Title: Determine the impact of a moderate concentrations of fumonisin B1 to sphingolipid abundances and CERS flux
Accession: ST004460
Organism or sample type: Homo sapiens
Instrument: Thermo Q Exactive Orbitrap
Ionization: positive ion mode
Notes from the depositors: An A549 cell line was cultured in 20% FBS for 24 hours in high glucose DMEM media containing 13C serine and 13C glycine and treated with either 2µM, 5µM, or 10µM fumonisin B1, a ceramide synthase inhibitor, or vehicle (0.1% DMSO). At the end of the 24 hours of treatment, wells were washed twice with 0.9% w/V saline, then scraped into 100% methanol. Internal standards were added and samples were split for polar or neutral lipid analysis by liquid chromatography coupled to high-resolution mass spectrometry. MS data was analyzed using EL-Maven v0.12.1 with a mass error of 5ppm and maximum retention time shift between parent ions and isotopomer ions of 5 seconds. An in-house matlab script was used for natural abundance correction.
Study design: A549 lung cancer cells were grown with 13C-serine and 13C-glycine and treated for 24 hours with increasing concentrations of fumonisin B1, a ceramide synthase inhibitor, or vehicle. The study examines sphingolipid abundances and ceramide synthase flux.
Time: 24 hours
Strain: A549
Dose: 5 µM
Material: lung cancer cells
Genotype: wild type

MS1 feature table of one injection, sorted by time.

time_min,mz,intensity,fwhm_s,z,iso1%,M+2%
12.41,392.292,1.3e6,5,-,-,-
12.41,872.771,9.9e5,24,1,58,-
12.41,558.510,9.8e5,5,1,42,-
12.41,1262.058,9.7e5,4,1,107,-
12.41,1526.091,9.4e5,4,1,116,105
12.41,392.192,9.1e5,387,-,-,-
12.41,1534.215,8.1e5,7,1,102,-
12.41,1546.263,6.8e5,4,-,-,-
12.41,1532.134,6.1e5,4,-,-,-
12.41,495.242,5.9e5,7,-,-,-
12.41,1520.104,4.5e5,8,-,-,-
12.42,860.615,1.4e6,13,1,49,-
12.42,1280.353,1.3e6,10,-,-,-
12.42,1591.189,7.3e5,8,1,83,-
12.42,802.575,3.8e5,3,-,-,-
12.43,1564.167,9.8e5,12,-,-,-
12.43,624.236,8.3e5,5,1,45,-
12.43,793.703,6.7e5,5,-,-,-
12.44,850.634,1.7e6,14,-,-,-
12.44,1522.118,1.5e6,6,1,80,101
12.44,621.593,1.2e6,4,-,-,-
12.44,784.622,1.1e6,8,-,-,-
12.44,580.594,8.8e5,5,-,-,-
12.44,563.589,8.1e5,5,1,42,-
12.44,925.797,7.4e5,12,-,-,-
12.44,1521.108,7.0e5,7,-,-,-
12.44,1562.150,4.4e5,6,-,-,-
12.45,1279.353,1.7e6,10,-,-,-
12.45,515.413,7.3e5,4,-,-,-
12.45,532.440,6.8e5,4,-,-,-
12.45,794.557,5.0e5,3,-,-,-
12.45,1473.046,4.2e5,4,1,83,-
12.45,1519.186,3.2e5,4,-,-,-
12.46,1548.194,9.6e5,8,1,94,-
12.46,1582.217,6.3e5,3,-,-,-
12.46,810.315,4.8e5,5,-,-,-
12.46,888.326,4.0e5,3,-,-,-
12.46,762.309,2.5e5,10,-,-,-
12.46,1475.122,6.3e5,6,1,89,68
12.46,807.635,6.2e5,11,-,-,-
12.46,1387.222,4.9e5,3,1,63,-
12.46,793.554,4.3e5,6,-,-,-
12.46,1282.353,4.1e5,8,-,-,-
12.46,1589.229,3.3e5,3,-,-,-
12.46,1913.446,3.2e5,3,-,-,-
12.47,1516.125,1.7e6,5,1,97,107
12.47,1584.235,1.4e6,5,-,-,-
12.47,1626.242,1.0e6,7,-,-,-
12.47,1574.211,9.0e5,5,-,-,-
12.47,1598.208,7.0e5,7,1,105,-
12.47,1528.153,5.5e5,5,-,-,-
12.47,1532.160,5.0e5,6,-,-,-
12.47,1608.234,3.5e5,6,1,87,-
12.47,828.579,3.3e5,10,-,-,-
12.48,1525.137,1.6e6,7,1,78,57
12.48,1600.225,1.5e6,6,1,82,-
12.48,1560.234,1.3e6,6,1,69,44
12.48,1508.162,1.1e6,4,1,53,68
12.48,815.664,6.9e5,7,1,61,-
12.48,1966.534,5.9e5,11,1,67,47
12.48,1693.369,3.1e5,5,-,-,-
12.49,613.556,1.0e6,6,1,52,-
12.49,846.670,6.2e5,5,1,52,-
12.49,703.575,3.9e5,11,-,-,-
12.49,1540.120,2.8e5,5,-,-,-
12.50,989.785,1.8e6,9,2,98,-
12.50,1566.186,1.5e6,5,1,76,62
12.50,1962.536,1.4e6,10,1,114,91
12.50,1627.246,1.1e6,6,1,63,-
12.50,1556.160,1.1e6,5,1,87,-
12.50,1503.145,9.2e5,6,-,-,-
12.50,1514.113,8.8e5,5,1,94,-
12.50,1546.169,5.0e5,6,-,-,-
12.50,1587.209,4.0e5,9,-,-,-
12.50,536.166,3.9e5,6,-,-,-
12.50,749.615,3.8e5,4,-,-,-
12.50,1573.264,3.3e5,4,-,-,-
12.50,1572.191,3.1e5,7,-,-,-
12.50,1193.414,2.3e5,3,-,-,-
12.51,1584.188,7.1e5,7,1,119,97
12.51,1960.536,6.9e5,8,-,-,-
12.51,800.108,6.5e5,5,-,-,-
12.51,321.174,3.3e5,86,-,-,-
12.52,989.284,7.5e5,11,-,-,-
12.52,1599.279,6.0e5,5,1,89,75
12.52,1694.373,5.1e5,5,-,-,-
12.52,1505.169,4.1e5,3,-,-,-
12.52,1522.166,3.6e5,7,-,-,-
12.52,523.472,3.5e5,5,-,-,-
12.52,1529.167,3.4e5,6,-,-,-
12.52,892.602,3.3e5,8,-,-,-
12.52,1464.131,2.6e5,7,-,-,-
12.52,1513.144,2.3e5,6,-,-,-
12.53,655.566,9.7e5,6,-,-,-
12.53,1281.352,6.5e5,13,-,-,-
12.53,893.779,5.2e5,6,-,-,-
12.53,784.527,4.8e5,8,-,-,-
12.53,575.540,4.0e5,7,-,-,-
12.53,751.525,3.9e5,7,-,-,-
12.53,1542.139,3.6e5,4,-,-,-
12.53,778.656,3.0e5,3,-,-,-
12.53,721.507,2.1e5,12,-,-,-
12.53,1961.537,1.1e6,9,-,-,-
12.53,1564.218,3.4e5,5,-,-,-
12.53,877.651,2.8e5,7,-,-,-
12.54,1557.232,3.4e5,3,-,-,-
12.54,980.865,2.8e5,8,-,-,-
12.54,884.615,2.5e5,7,-,-,-
12.54,780.554,2.3e5,18,-,-,-
12.54,1653.261,2.2e5,5,-,-,-
12.55,991.283,1.8e6,10,1,52,25
12.55,766.539,3.0e5,17,-,-,-
12.56,1602.241,1.7e6,6,1,99,63
12.56,780.592,1.7e6,4,1,57,-
12.56,761.654,1.5e6,6,1,51,80
12.56,1561.194,1.2e6,9,1,91,47
12.56,802.349,1.0e6,5,1,34,-
12.56,876.649,4.7e5,19,-,-,-
12.56,738.542,3.7e5,7,-,-,-
12.56,1582.175,2.4e5,8,1,112,-
12.57,775.595,1.3e6,9,-,-,-
12.57,818.644,4.7e5,8,-,-,-
12.57,844.620,3.7e5,9,1,85,-
12.57,849.632,3.2e5,6,-,-,-
12.57,929.748,2.6e5,5,-,-,-
12.57,753.645,2.2e5,2,-,-,-
12.58,794.569,1.8e6,8,1,51,-
12.58,550.491,8.5e5,9,-,-,-
12.58,1629.260,4.3e5,9,-,-,-
12.58,791.344,2.3e5,8,-,-,-
12.59,800.642,1.9e5,4,-,-,-
12.60,833.702,1.1e6,5,1,36,-
12.60,785.626,3.5e5,9,-,-,-
12.60,820.586,3.2e5,3,-,-,-
12.60,399.251,1.7e5,14,-,-,-
12.60,742.576,7.3e5,11,1,46,-
12.60,589.480,6.3e5,7,1,35,-
12.60,643.567,3.8e5,4,-,-,-
12.60,503.431,3.6e5,26,-,-,-
12.60,1630.265,2.7e5,2,-,-,-
12.60,776.600,2.7e5,6,-,-,-
12.60,550.629,2.0e5,23,-,-,-
12.60,628.539,1.7e5,8,-,-,-
12.61,658.541,1.1e6,5,1,41,-
12.61,852.588,8.2e5,7,1,61,-
12.61,927.742,7.0e5,13,1,63,-
12.61,1020.348,4.6e5,5,1,55,-
12.61,831.664,4.4e5,5,1,48,-
12.61,313.274,3.8e5,8,-,-,-
12.61,663.495,3.2e5,3,-,-,-
12.61,532.466,3.0e5,18,-,-,-
12.61,641.514,2.9e5,4,-,-,-
12.61,832.584,2.4e5,12,-,-,-
12.62,982.272,1.6e6,5,1,42,-
12.62,886.631,1.0e6,11,1,53,-
12.62,903.821,3.3e5,42,-,-,-
12.62,806.569,3.2e5,9,1,52,-
12.62,699.651,2.2e5,19,-,-,-
12.62,869.700,2.2e5,21,-,-,-
12.62,1509.148,1.9e5,4,-,-,-
12.62,604.539,1.6e5,7,-,-,-
12.63,777.561,1.2e6,5,-,-,-
12.63,613.556,8.7e5,7,-,-,-
12.63,1294.365,7.9e5,4,1,117,108
12.63,798.541,5.1e5,6,1,39,-
12.63,694.708,3.7e5,5,1,58,-
12.63,781.585,3.0e5,3,-,-,-
12.63,334.186,2.3e5,307,-,-,-
12.63,1592.197,2.3e5,5,1,82,-
12.63,699.664,2.1e5,6,-,-,-
12.63,677.681,2.0e5,3,-,-,-
12.63,935.884,1.9e5,23,-,-,-
12.63,661.616,1.7e5,18,-,-,-
12.64,789.675,1.5e6,6,-,-,-
12.64,795.635,4.5e5,5,-,-,-
12.64,810.638,3.1e5,16,-,-,-
12.64,809.652,2.5e5,6,-,-,-
12.64,637.556,2.3e5,4,-,-,-
12.64,791.683,1.9e5,5,-,-,-
12.65,852.648,1.3e6,8,1,53,15
12.65,782.285,3.3e5,18,-,-,-
12.65,959.884,2.8e5,64,-,-,-
12.65,506.443,2.7e5,20,-,-,-
12.65,998.245,2.4e5,3,-,-,-
12.65,707.542,2.0e5,25,-,-,-
12.65,719.542,2.0e5,10,-,-,-
12.66,825.648,6.1e5,9,1,37,63
12.66,818.569,4.7e5,6,1,38,-
12.66,792.590,3.9e5,18,-,-,-
12.66,801.562,3.4e5,6,-,-,-
12.66,937.806,2.0e5,16,-,-,-
12.67,615.497,6.9e5,9,-,-,-
12.67,778.656,2.5e5,5,1,68,-
12.67,930.850,2.3e5,20,-,-,-
12.67,612.547,2.1e5,8,-,-,-
12.67,604.594,2.0e5,3,-,-,-
12.67,926.801,1.5e5,10,-,-,-
12.67,902.665,1.4e5,4,-,-,-
12.68,802.668,1.5e6,4,-,-,-
12.68,1057.278,2.0e5,5,1,98,-
12.68,854.673,2.0e5,11,-,-,-
12.68,602.588,1.9e5,4,-,-,-
12.69,575.504,1.3e6,10,-,-,-
12.69,726.543,7.7e5,6,1,40,-
12.69,620.598,7.2e5,5,1,57,-
12.69,914.665,7.0e5,14,1,54,23
12.69,622.605,6.4e5,4,1,33,-
12.69,517.447,2.7e5,23,-,-,-
12.69,696.666,2.3e5,21,-,-,-
12.69,617.515,2.1e5,4,-,-,-
12.69,1155.810,2.0e5,5,-,-,-
12.69,1056.277,1.8e5,4,-,-,-
12.70,821.651,1.7e6,6,1,21,30
12.70,1152.800,6.0e5,5,1,59,65
12.70,634.541,5.2e5,5,1,55,-
12.70,902.818,5.1e5,26,-,-,-
12.70,563.541,4.4e5,5,1,37,-
12.70,958.881,4.1e5,26,-,-,-
12.70,757.594,2.4e5,2,-,-,-
12.70,1174.782,2.3e5,4,-,-,-
12.70,780.745,1.6e5,5,-,-,-
12.71,692.692,3.2e5,6,-,-,-
12.71,572.525,2.6e5,6,-,-,-
12.71,934.881,2.3e5,24,-,-,-
12.71,754.538,1.9e5,3,-,-,-
12.71,748.527,1.8e5,7,-,-,-
12.71,1651.429,1.4e5,9,-,-,-
12.72,786.638,5.7e5,10,1,47,-
12.72,576.507,5.6e5,10,-,-,-
12.72,840.693,4.9e5,2,-,-,-
12.72,853.670,4.4e5,10,-,-,-
12.72,675.666,3.2e5,8,1,54,-
12.72,639.497,2.1e5,5,-,-,-
12.72,834.637,2.1e5,8,-,-,-
12.72,673.650,1.9e5,10,-,-,-
12.72,849.619,1.4e5,3,-,-,-
12.73,610.541,1.5e6,9,-,-,-
12.73,823.606,1.0e6,6,-,-,-
12.73,684.557,9.4e5,5,1,45,-
12.73,537.488,5.1e5,6,1,34,-
12.73,616.500,3.0e5,10,-,-,-
12.73,844.584,2.7e5,8,-,-,-
12.73,681.582,2.6e5,7,-,-,-
12.73,667.530,2.0e5,5,-,-,-
12.73,565.557,3.9e5,2,-,-,-
12.73,537.536,1.5e5,13,-,-,-
12.73,855.733,1.5e5,14,-,-,-
12.74,839.692,9.8e5,7,-,-,-
12.74,810.673,9.0e5,9,-,-,-
12.74,850.665,8.1e5,10,-,-,-
12.74,837.686,7.1e5,9,1,66,-
12.74,775.605,3.0e5,7,-,-,-
12.74,689.512,2.6e5,6,-,-,-
12.74,846.590,1.7e5,5,-,-,-
12.74,960.892,1.6e5,15,-,-,-
12.75,822.602,1.8e6,7,-,-,-
12.75,706.577,1.8e6,5,1,43,38
12.75,828.684,1.7e6,9,-,-,-
12.75,824.612,1.7e6,9,1,44,-
12.75,827.680,1.1e6,9,-,-,-
12.75,912.647,6.4e5,8,1,44,-
12.75,619.567,5.3e5,6,1,46,-
12.75,648.621,2.6e5,9,1,43,-
12.75,815.554,2.0e5,13,-,-,-
12.75,870.704,1.6e5,4,-,-,-
12.75,511.398,1.5e5,8,-,-,-
12.76,689.645,3.1e5,7,1,47,-
12.76,603.608,2.3e5,9,-,-,-
12.76,647.617,2.1e5,11,-,-,-
12.76,1130.128,2.0e5,3,1,82,-
12.76,799.544,1.8e5,5,-,-,-
12.77,808.668,1.4e6,10,-,-,-
12.77,998.819,9.8e5,19,-,-,-
12.77,874.653,3.4e5,10,1,66,46
12.77,660.490,1.7e5,4,-,-,-
12.77,1152.110,1.6e5,3,-,-,-
12.78,877.664,1.0e6,10,1,67,-
12.78,853.726,7.3e5,22,-,-,-
12.78,310.310,3.8e5,5,-,-,-
12.78,843.658,3.6e5,12,-,-,-
12.78,806.607,3.0e5,5,-,-,-
12.78,1228.016,1.8e5,5,1,90,-
12.78,627.606,1.6e5,3,-,-,-
12.79,605.624,8.9e5,6,1,44,-
12.79,851.663,8.8e5,12,1,54,-
12.79,622.650,5.8e5,6,1,48,-
12.79,734.589,2.7e5,4,-,-,-
12.79,503.108,2.2e5,3,-,-,-
12.79,603.523,2.2e5,5,-,-,-
12.79,931.853,1.6e5,17,-,-,-
12.80,807.664,3.8e5,5,-,-,-
12.80,768.531,2.7e5,4,-,-,-
12.80,899.646,2.2e5,10,-,-,-
12.80,1087.158,2.2e5,3,1,79,-
12.80,1185.045,1.5e5,3,-,-,-
12.80,1518.182,1.5e5,4,1,96,-
12.80,811.640,1.5e5,6,-,-,-
12.80,888.327,1.1e6,4,1,32,-
12.80,905.354,6.9e5,5,1,44,-
12.80,1460.145,6.1e5,4,1,83,85
12.80,811.759,3.9e5,18,-,-,-
12.80,643.530,3.8e5,6,1,65,-
12.80,625.520,2.2e5,8,-,-,-
12.80,1570.217,1.7e5,6,1,102,-
12.80,429.089,1.6e5,4,-,-,-
12.80,870.704,1.6e5,7,-,-,-
12.81,660.557,9.9e5,5,1,50,-
12.81,863.634,7.8e5,12,-,-,-
12.81,665.512,4.3e5,5,1,44,-
12.81,1482.127,3.9e5,5,1,70,88
12.81,639.572,3.7e5,6,-,-,-
12.81,940.680,2.9e5,9,-,-,-
12.81,879.669,2.8e5,15,-,-,-
12.81,392.293,2.8e5,6,-,-,-
12.81,910.310,2.0e5,4,-,-,-
12.81,857.680,1.7e5,4,-,-,-
12.82,848.659,1.2e6,10,1,64,-
12.82,890.818,6.7e5,21,1,66,24
12.82,339.290,3.4e5,16,-,-,-
12.82,1510.160,2.8e5,4,1,106,76
12.82,851.780,2.6e5,23,-,-,-
12.82,824.556,2.3e5,6,-,-,-
12.82,919.853,1.8e5,22,-,-,-
12.83,802.573,1.1e6,6,1,58,20
12.83,809.671,8.0e5,9,-,-,-
12.83,810.755,7.1e5,15,-,-,-
12.83,598.541,4.9e5,6,1,41,-
12.83,848.618,3.9e5,6,-,-,-
12.83,555.424,1.5e5,4,-,-,-
12.84,480.514,1.1e6,4,1,34,-
12.84,624.502,1.0e6,5,1,34,-
12.84,1194.068,9.4e5,4,1,73,34
12.84,567.529,6.4e5,5,-,-,-
12.84,602.566,6.3e5,5,-,-,-
12.84,586.546,6.2e5,5,-,-,-
12.84,646.614,4.8e5,10,-,-,-
12.84,1189.112,2.7e5,4,1,87,-
12.84,640.575,2.1e5,5,-,-,-
12.85,825.685,1.3e6,7,-,-,-
12.85,607.522,3.7e5,4,-,-,-
12.85,855.696,2.7e5,6,1,56,61
12.85,1158.787,2.5e5,4,1,91,92
12.85,615.572,2.5e5,7,-,-,-
12.85,941.684,2.3e5,7,-,-,-
12.86,784.668,1.3e6,5,1,65,99
12.86,766.656,7.7e5,5,1,45,82
12.86,806.649,6.4e5,5,1,58,54
12.86,1136.805,6.1e5,5,1,67,71
12.86,827.692,5.7e5,9,-,-,-
12.86,854.729,4.8e5,23,-,-,-
12.86,606.610,2.5e5,5,-,-,-
12.86,664.624,2.3e5,8,-,-,-
12.86,911.789,2.0e5,26,-,-,-
12.86,847.666,1.8e5,5,-,-,-
12.86,1122.774,1.5e5,4,-,-,-
12.87,563.504,4.9e5,6,1,45,-
12.87,636.557,4.3e5,9,-,-,-
12.87,591.572,3.9e5,5,1,41,-
12.87,1000.825,2.9e5,20,-,-,-
12.87,601.520,2.7e5,12,-,-,-
12.87,750.734,2.6e5,16,-,-,-
12.87,733.707,1.7e5,4,-,-,-
12.87,693.639,1.6e5,8,-,-,-
12.87,904.745,1.5e5,7,-,-,-
12.87,850.629,5.8e5,6,-,-,-
12.87,641.512,2.0e5,6,-,-,-
12.87,777.676,1.7e5,3,-,-,-
12.87,605.607,1.6e5,3,-,-,-
12.87,818.605,1.5e5,5,-,-,-
12.88,732.591,1.5e6,4,1,58,37
12.88,910.787,3.9e5,22,-,-,-
12.88,660.490,1.5e5,5,-,-,-
12.89,846.637,1.4e6,6,1,51,-
12.89,804.592,8.5e5,5,1,60,-
12.89,820.584,4.7e5,5,1,57,-
12.89,657.582,4.6e5,6,1,66,-
12.89,956.578,3.7e5,6,-,-,-
12.89,868.617,2.2e5,6,1,83,-
12.89,867.610,2.1e5,5,-,-,-
12.89,637.560,2.1e5,6,-,-,-
12.89,754.538,1.6e5,8,-,-,-
12.89,391.284,1.5e5,13,-,-,-
12.90,917.684,5.8e5,6,-,-,-
12.90,783.611,4.3e5,5,1,69,-
12.90,839.661,3.2e5,4,-,-,-
12.90,938.661,1.4e5,4,-,-,-
12.91,825.657,6.8e5,12,-,-,-
12.91,939.551,3.5e5,8,1,83,-
12.91,631.622,2.9e5,4,-,-,-
12.91,902.343,1.7e5,2,-,-,-
12.91,640.624,1.5e5,3,-,-,-
12.92,803.693,1.1e6,5,1,51,-
12.92,794.677,1.1e6,5,1,40,13
12.92,832.664,6.7e5,5,1,56,101
12.92,802.689,5.9e5,5,-,-,-
12.92,792.671,5.7e5,5,-,-,-
12.92,632.625,4.6e5,5,1,39,-
12.92,957.580,2.6e5,11,-,-,-
12.93,810.683,1.8e6,5,1,59,-
12.93,990.746,9.5e5,5,1,73,86
